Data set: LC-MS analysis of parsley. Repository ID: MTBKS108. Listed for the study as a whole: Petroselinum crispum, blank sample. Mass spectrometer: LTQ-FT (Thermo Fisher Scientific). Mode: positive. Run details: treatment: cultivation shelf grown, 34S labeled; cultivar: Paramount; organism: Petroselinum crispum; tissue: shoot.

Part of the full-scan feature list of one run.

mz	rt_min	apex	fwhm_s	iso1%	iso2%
613.2748	50.04	2.5e5	17	20	2
483.1374	50.04	1.8e5	14	11	-
572.2580	50.15	2.6e5	15	16	2
425.0945	50.15	1.9e5	15	9	2
598.2317	50.19	2.2e5	20	25	2
711.1964	50.23	1.7e5	13	28	3
512.2726	50.37	2.2e5	12	15	-
737.1966	50.43	7.4e5	19	35	6
679.1915	50.43	1.9e5	21	23	2
649.2913	50.50	1.5e5	13	22	3
483.1369	50.50	1.4e5	17	12	-
677.2846	50.65	2.1e6	15	39	8
693.2815	50.65	2.0e5	15	27	4
659.2762	50.65	1.5e5	13	28	2
549.1225	50.82	1.3e7	21	25	6
1097.2531	50.82	7.0e5	14	56	14
857.2194	51.11	1.7e5	13	34	4
807.3502	51.11	1.6e5	13	35	4
466.2660	51.45	4.4e5	24	22	1
607.1680	51.52	1.2e6	15	29	4
751.2099	51.56	2.8e6	17	37	10
693.1690	51.56	7.4e5	17	34	5
557.2827	51.59	2.9e5	12	21	2
265.0925	51.59	2.5e5	12	6	-
295.1033	51.59	1.5e5	12	8	-
689.3270	51.59	1.4e5	10	17	3
442.2655	51.62	1.5e6	17	20	1
866.5007	51.62	6.0e5	15	42	5
463.1960	51.62	2.1e5	17	13	3
425.0940	51.76	3.2e5	15	12	2
598.2736	51.76	2.5e5	15	20	2
721.2365	51.80	8.9e5	15	36	8
466.2665	51.84	2.2e5	18	17	1
695.1830	51.87	2.5e6	16	33	9
665.1747	52.07	2.3e5	14	27	3
531.2557	52.11	1.7e5	14	19	-
827.2064	52.15	6.1e5	17	42	9
793.2227	52.18	1.9e5	17	32	4
535.1925	52.35	4.1e5	17	26	2
797.1945	52.39	1.0e6	17	42	11
